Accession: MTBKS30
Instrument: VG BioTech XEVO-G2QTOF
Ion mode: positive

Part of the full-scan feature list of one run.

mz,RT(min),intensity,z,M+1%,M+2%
174.051,1.48,1.9e2,-,-,-
148.060,1.49,3.8e2,-,-,-
158.117,1.49,1.4e2,-,-,-
140.004,1.52,3.6e2,-,-,-
347.144,1.53,2.2e2,-,-,-
193.032,1.53,1.4e2,-,-,-
381.075,1.53,1.2e2,-,-,-
332.563,1.54,1.8e2,-,-,-
619.216,1.54,1.7e2,-,-,-
289.978,1.54,1.3e2,-,-,-
141.953,1.55,1.9e2,-,-,-
68.998,1.55,1.8e2,-,-,-
381.091,1.55,1.3e2,-,-,-
140.995,1.56,2.3e2,-,-,-
123.053,1.56,1.4e2,-,-,-
188.091,1.56,4.7e2,-,-,-
146.083,1.58,1.9e2,-,-,-
121.048,1.58,1.5e2,-,-,-
148.063,1.58,1.7e2,-,-,-
176.092,1.58,1.4e2,-,-,-
158.003,1.58,1.4e2,-,-,-
158.115,1.58,1.2e2,-,-,-
664.117,1.59,1.9e2,-,-,-
127.037,1.59,1.2e2,-,-,-
130.002,1.59,1.2e2,-,-,-
142.088,1.59,2.0e2,-,-,-
161.110,1.59,1.7e2,-,-,-
274.094,1.59,1.7e2,-,-,-
132.136,1.60,1.2e2,-,-,-
335.941,1.61,3.8e2,-,-,-
269.148,1.61,4.8e2,-,-,-
256.130,1.61,4.2e2,-,-,-
168.050,1.61,2.9e2,-,-,-
113.965,1.61,1.6e2,-,-,-
153.126,1.61,1.3e2,-,-,-
139.091,1.62,3.1e2,-,-,-
158.120,1.62,2.2e2,-,-,-
258.130,1.62,1.5e2,-,-,-
188.091,1.62,4.2e2,-,-,-
147.030,1.63,1.8e2,-,-,-
171.035,1.63,1.3e2,-,-,-
158.114,1.66,1.9e2,-,-,-
143.958,1.66,1.5e2,-,-,-
258.124,1.66,1.3e2,-,-,-
153.039,1.67,4.6e2,-,-,-
246.132,1.67,1.4e2,-,-,-
135.944,1.67,1.2e2,-,-,-
184.983,1.67,1.2e2,-,-,-
202.955,1.68,3.2e2,-,-,-
128.949,1.68,3.6e2,-,-,-
130.007,1.68,1.7e2,-,-,-
159.964,1.68,1.2e2,-,-,-
130.966,1.69,3.7e2,-,-,-
111.010,1.69,2.1e2,-,-,-
158.008,1.69,1.2e2,-,-,-
186.958,1.69,1.2e2,-,-,-
160.093,1.70,1.5e2,-,-,-
376.195,1.70,2.2e2,-,-,-
114.056,1.70,1.4e2,-,-,-
202.951,1.71,4.4e2,-,-,-
116.068,1.71,1.5e2,-,-,-
165.055,1.72,3.5e2,-,-,-
158.005,1.72,2.1e2,-,-,-
148.060,1.72,1.9e2,-,-,-
193.931,1.72,1.3e2,-,-,-
132.138,1.72,1.6e2,-,-,-
292.022,1.73,1.8e2,-,-,-
227.132,1.73,1.5e2,-,-,-
101.022,1.74,2.9e2,-,-,-
332.142,1.74,2.8e2,-,-,-
165.051,1.74,1.9e2,-,-,-
304.165,1.74,1.6e2,-,-,-
123.045,1.74,1.5e2,-,-,-
264.140,1.74,1.4e2,-,-,-
242.151,1.74,1.3e2,-,-,-
158.081,1.74,1.2e2,-,-,-
249.117,1.74,3.7e2,-,-,-
230.157,1.74,2.1e2,-,-,-
159.029,1.74,1.9e2,-,-,-
144.103,1.74,1.3e2,-,-,-
376.200,1.75,4.8e2,-,-,-
278.122,1.75,3.8e2,-,-,-
136.077,1.75,2.1e2,-,-,-
160.096,1.75,1.8e2,-,-,-
116.072,1.75,1.7e2,-,-,-
171.030,1.75,1.6e2,-,-,-
251.147,1.75,1.3e2,-,-,-
97.029,1.75,1.2e2,-,-,-
176.092,1.76,1.7e2,-,-,-
166.071,1.76,1.5e2,-,-,-
292.027,1.76,1.4e2,-,-,-
142.054,1.76,1.2e2,-,-,-
147.046,1.76,1.2e2,-,-,-
121.044,1.77,2.1e2,-,-,-
158.119,1.77,1.6e2,-,-,-
242.065,1.77,1.6e2,-,-,-
480.198,1.78,2.6e2,-,-,-
304.159,1.78,1.9e2,-,-,-
374.145,1.78,1.8e2,-,-,-
91.053,1.78,1.7e2,-,-,-
103.056,1.78,1.7e2,-,-,-
227.143,1.78,1.5e2,-,-,-
170.044,1.81,4.1e2,-,-,-
249.624,1.81,4.1e2,-,-,-
497.243,1.81,3.5e2,-,-,-
426.159,1.81,2.1e2,-,-,-
153.126,1.81,1.5e2,-,-,-
170.082,1.81,1.2e2,-,-,-
176.089,1.82,3.3e2,-,-,-
420.219,1.82,3.2e2,-,-,-
240.606,1.82,2.9e2,-,-,-
307.082,1.82,2.2e2,-,-,-
218.136,1.82,2.1e2,-,-,-
497.232,1.82,1.8e2,-,-,-
226.072,1.82,1.5e2,-,-,-
188.061,1.82,1.5e2,-,-,-
202.948,1.86,3.4e2,-,-,-
281.114,1.86,1.6e2,-,-,-
279.126,1.86,1.3e2,-,-,-
206.102,1.87,4.5e2,-,-,-
415.208,1.87,3.8e2,-,-,-
240.611,1.87,3.6e2,-,-,-
251.138,1.87,3.2e2,-,-,-
227.582,1.87,1.2e2,-,-,-
130.965,1.88,4.6e2,-,-,-
172.146,1.88,4.4e2,-,-,-
174.076,1.88,3.3e2,-,-,-
469.220,1.88,1.9e2,-,-,-
273.135,1.88,1.4e2,-,-,-
218.139,1.88,1.3e2,-,-,-
233.096,1.90,3.6e2,-,-,-
222.086,1.90,2.5e2,-,-,-
649.224,1.90,2.3e2,-,-,-
155.119,1.90,1.8e2,-,-,-
127.037,1.90,1.6e2,-,-,-
98.058,1.90,1.5e2,-,-,-
299.158,1.91,5.1e2,-,-,-
152.056,1.91,4.9e2,-,-,-
637.227,1.91,4.3e2,-,-,-
145.049,1.91,3.5e2,-,-,-
202.178,1.91,3.4e2,-,-,-
302.174,1.91,3.1e2,-,-,-
142.085,1.91,1.8e2,-,-,-
279.132,1.95,4.7e2,-,-,-
256.620,1.95,4.4e2,-,-,-
426.173,1.95,2.7e2,-,-,-
227.054,1.95,1.3e2,-,-,-
202.952,1.96,3.9e2,-,-,-
188.092,1.96,3.2e2,-,-,-
428.157,1.96,1.7e2,-,-,-
446.161,1.96,1.7e2,-,-,-
115.086,1.96,1.6e2,-,-,-
258.142,1.96,1.6e2,-,-,-
146.059,1.96,1.6e2,-,-,-
139.038,1.96,1.5e2,-,-,-
425.157,1.96,1.5e2,-,-,-
166.417,1.96,1.4e2,-,-,-
283.132,1.96,1.3e2,-,-,-
111.045,1.96,1.3e2,-,-,-
237.085,1.97,4.7e2,-,-,-
409.144,1.97,1.8e2,-,-,-
302.081,1.97,1.5e2,-,-,-
211.598,1.97,1.3e2,-,-,-
325.141,1.97,1.2e2,-,-,-
176.093,1.97,1.2e2,-,-,-
248.115,1.99,3.6e2,-,-,-
129.137,1.99,3.2e2,-,-,-
605.244,1.99,2.7e2,-,-,-
137.060,1.99,2.4e2,-,-,-
192.081,1.99,2.1e2,-,-,-
323.156,1.99,2.1e2,-,-,-
281.150,1.99,1.8e2,-,-,-
170.082,1.99,1.8e2,-,-,-
259.079,1.99,1.5e2,-,-,-
394.158,1.99,1.3e2,-,-,-
553.191,2.00,2.6e2,-,-,-
165.053,2.00,2.3e2,-,-,-
294.155,2.00,1.9e2,-,-,-
148.060,2.00,1.8e2,-,-,-
266.146,2.00,1.3e2,-,-,-
184.097,2.00,1.2e2,-,-,-
175.087,2.02,4.6e2,-,-,-
427.177,2.02,3.4e2,-,-,-
505.205,2.02,2.3e2,-,-,-
176.090,2.02,1.5e2,-,-,-
440.202,2.03,2.0e2,-,-,-
110.019,2.03,1.6e2,-,-,-
635.208,2.03,1.6e2,-,-,-
112.111,2.03,1.3e2,-,-,-
552.180,2.04,2.9e2,-,-,-
119.049,2.04,2.4e2,-,-,-
164.040,2.04,2.0e2,-,-,-
323.166,2.04,1.5e2,-,-,-
457.172,2.04,1.4e2,-,-,-
171.992,2.04,1.3e2,-,-,-
633.222,2.07,2.6e2,-,-,-
192.063,2.07,2.0e2,-,-,-
211.594,2.07,1.3e2,-,-,-
553.172,2.07,1.2e2,-,-,-
432.220,2.08,3.5e2,-,-,-
166.086,2.08,2.5e2,-,-,-
181.051,2.08,2.4e2,-,-,-
130.006,2.08,2.0e2,-,-,-
145.082,2.08,1.5e2,-,-,-
115.086,2.08,1.5e2,-,-,-
127.038,2.08,1.5e2,-,-,-
272.126,2.08,1.3e2,-,-,-
130.050,2.10,1.7e2,-,-,-
146.087,2.10,1.4e2,-,-,-
523.250,2.11,2.2e2,-,-,-
324.223,2.11,2.0e2,-,-,-
169.979,2.11,2.0e2,-,-,-
272.146,2.11,1.4e2,-,-,-
400.148,2.11,1.4e2,-,-,-
423.190,2.12,3.7e2,-,-,-
265.141,2.12,3.0e2,-,-,-
141.051,2.12,2.2e2,-,-,-
282.113,2.13,4.2e2,-,-,-
456.180,2.13,1.2e2,-,-,-
190.048,2.14,3.3e2,-,-,-
275.157,2.14,2.6e2,-,-,-
440.167,2.14,2.2e2,-,-,-
355.103,2.16,4.2e2,-,-,-
489.194,2.16,2.8e2,-,-,-
258.128,2.17,4.0e2,-,-,-
293.107,2.17,3.9e2,-,-,-
177.055,2.17,2.7e2,-,-,-
255.617,2.17,2.1e2,-,-,-
281.147,2.17,2.1e2,-,-,-
166.421,2.17,2.1e2,-,-,-
406.197,2.21,4.5e2,-,-,-
426.168,2.21,3.5e2,-,-,-
400.144,2.21,1.9e2,-,-,-
407.195,2.21,1.8e2,-,-,-
166.416,2.21,1.6e2,-,-,-
240.609,2.22,4.0e2,-,-,-
513.232,2.22,3.8e2,-,-,-
178.047,2.22,2.9e2,-,-,-
248.608,2.22,2.4e2,-,-,-
205.073,2.22,1.9e2,-,-,-
227.109,2.22,1.3e2,-,-,-
497.248,2.23,3.0e2,-,-,-
428.150,2.23,2.9e2,-,-,-
264.626,2.23,2.2e2,-,-,-
299.154,2.23,2.1e2,-,-,-
458.200,2.23,2.0e2,-,-,-
424.152,2.24,3.7e2,-,-,-
631.740,2.25,2.4e2,2,97,-
139.038,2.25,1.8e2,-,-,-
438.152,2.25,1.6e2,-,-,-
278.102,2.26,3.6e2,-,-,-
121.066,2.26,3.2e2,-,-,-
192.082,2.26,1.9e2,-,-,-
428.140,2.26,1.6e2,-,-,-
209.090,2.28,4.8e2,-,-,-
292.099,2.28,4.8e2,-,-,-
499.254,2.28,2.4e2,-,-,-
249.621,2.28,2.1e2,-,-,-
129.055,2.28,1.6e2,-,-,-
192.084,2.29,3.2e2,-,-,-
602.192,2.29,2.6e2,-,-,-
409.137,2.29,2.4e2,-,-,-
257.142,2.29,2.0e2,-,-,-
383.165,2.29,1.5e2,-,-,-
283.094,2.29,1.3e2,-,-,-
197.079,2.30,4.2e2,-,-,-
265.136,2.30,2.6e2,-,-,-
424.157,2.30,2.6e2,-,-,-
111.043,2.30,2.2e2,-,-,-
337.138,2.30,1.9e2,-,-,-
433.161,2.30,1.7e2,-,-,-
634.216,2.30,1.5e2,-,-,-
137.059,2.30,1.5e2,-,-,-
278.604,2.33,3.5e2,-,-,-
202.948,2.33,2.7e2,-,-,-
141.956,2.33,2.7e2,-,-,-
265.133,2.33,2.5e2,-,-,-
469.151,2.33,1.4e2,-,-,-
429.153,2.33,1.2e2,-,-,-
631.213,2.34,3.6e2,-,-,-
619.209,2.34,2.7e2,-,-,-
444.139,2.34,2.3e2,-,-,-
130.007,2.34,1.9e2,-,-,-
442.207,2.34,1.8e2,-,-,-
438.221,2.35,3.8e2,-,-,-
440.170,2.35,2.9e2,2,56,-
456.171,2.35,1.8e2,-,-,-
382.185,2.35,1.4e2,-,-,-
386.164,2.35,1.3e2,-,-,-
441.173,2.35,3.2e2,-,-,-
246.607,2.35,2.1e2,-,-,-
322.149,2.35,1.3e2,-,-,-
182.984,2.36,3.2e2,-,-,-
426.168,2.36,2.9e2,-,-,-
301.604,2.36,2.5e2,-,-,-
432.663,2.36,2.4e2,-,-,-
147.547,2.36,2.2e2,-,-,-
113.059,2.36,2.0e2,-,-,-
110.021,2.36,2.0e2,-,-,-
491.168,2.36,1.4e2,-,-,-
130.967,2.37,3.7e2,-,-,-
294.092,2.37,3.2e2,-,-,-
202.951,2.37,2.6e2,-,-,-
484.193,2.37,2.3e2,-,-,-
316.167,2.37,1.2e2,-,-,-
268.137,2.38,1.3e2,-,-,-
497.242,2.40,4.0e2,1,35,-
283.134,2.40,2.7e2,-,-,-
323.220,2.40,2.3e2,-,-,-
631.205,2.40,1.8e2,-,-,-
155.031,2.40,1.8e2,-,-,-
554.189,2.41,2.1e2,-,-,-
266.127,2.41,1.4e2,-,-,-
115.086,2.43,4.3e2,-,-,-
252.112,2.43,3.7e2,-,-,-
155.035,2.43,3.1e2,-,-,-
499.252,2.43,2.1e2,-,-,-
257.138,2.44,2.8e2,-,-,-
323.214,2.44,1.5e2,-,-,-
526.148,2.44,1.2e2,-,-,-
203.137,2.47,4.9e2,-,-,-
605.238,2.49,4.1e2,1,42,-
604.214,2.49,1.8e2,-,-,-
409.147,2.49,1.5e2,-,-,-
219.050,2.50,4.4e2,-,-,-
268.778,2.50,3.1e2,-,-,-
267.129,2.50,2.9e2,-,-,-
508.179,2.50,2.5e2,-,-,-
141.958,2.50,2.5e2,-,-,-
338.136,2.50,2.0e2,-,-,-
357.227,2.50,2.0e2,-,-,-
432.159,2.50,1.7e2,-,-,-
439.157,2.50,1.6e2,-,-,-
264.125,2.51,4.1e2,2,30,-
603.224,2.51,3.9e2,-,-,-
169.975,2.51,2.8e2,-,-,-
130.048,2.51,2.0e2,-,-,-
362.158,2.51,1.4e2,-,-,-
278.128,2.51,1.3e2,-,-,-
954.353,2.53,2.3e2,-,-,-
427.165,2.53,2.1e2,-,-,-
338.147,2.53,2.1e2,-,-,-
603.198,2.53,2.0e2,-,-,-
387.157,2.53,1.2e2,-,-,-
634.235,2.54,3.5e2,-,-,-
128.951,2.54,2.9e2,-,-,-
433.166,2.54,2.7e2,-,-,-
954.330,2.54,2.4e2,-,-,-
293.611,2.54,2.3e2,-,-,-
308.114,2.54,1.8e2,-,-,-
472.214,2.55,3.7e2,-,-,-
646.227,2.55,3.0e2,-,-,-
448.166,2.55,2.6e2,-,-,-
449.178,2.55,2.0e2,-,-,-
456.184,2.55,1.7e2,-,-,-
551.228,2.55,1.7e2,-,-,-
540.203,2.55,1.6e2,-,-,-
177.057,2.56,2.8e2,-,-,-
602.215,2.56,2.4e2,-,-,-
111.021,2.56,2.4e2,-,-,-
155.071,2.56,2.1e2,-,-,-
646.260,2.56,1.9e2,-,-,-
274.156,2.56,1.5e2,-,-,-
297.145,2.57,4.6e2,-,-,-
121.065,2.57,4.0e2,-,-,-
171.992,2.57,1.9e2,-,-,-
484.185,2.57,1.9e2,-,-,-
455.171,2.57,1.5e2,-,-,-
486.220,2.57,1.4e2,-,-,-
539.181,2.60,4.8e2,-,-,-
425.179,2.60,2.8e2,-,-,-
168.067,2.60,2.1e2,-,-,-
271.117,2.60,2.1e2,-,-,-
371.811,2.60,1.4e2,-,-,-
635.249,2.61,4.1e2,-,-,-
205.076,2.61,1.8e2,-,-,-
449.162,2.61,1.5e2,-,-,-
473.178,2.61,1.4e2,-,-,-
600.705,2.61,1.2e2,-,-,-
792.294,2.62,3.9e2,-,-,-
635.236,2.62,3.0e2,-,-,-
497.248,2.62,3.0e2,-,-,-
953.273,2.62,1.9e2,-,-,-
618.245,2.62,1.3e2,-,-,-
442.185,2.62,1.3e2,-,-,-
429.165,2.62,1.3e2,-,-,-
631.217,2.63,3.6e2,-,-,-
155.034,2.63,2.8e2,-,-,-
974.368,2.63,2.7e2,-,-,-
125.062,2.63,1.9e2,-,-,-
271.617,2.63,1.2e2,-,-,-
617.229,2.64,4.5e2,-,-,-
601.218,2.64,4.4e2,-,-,-
484.199,2.64,4.3e2,-,-,-
169.978,2.64,2.0e2,-,-,-
435.169,2.64,2.0e2,-,-,-
224.126,2.64,1.8e2,-,-,-
441.179,2.64,1.8e2,-,-,-
448.218,2.64,1.6e2,-,-,-
634.227,2.65,4.2e2,-,-,-
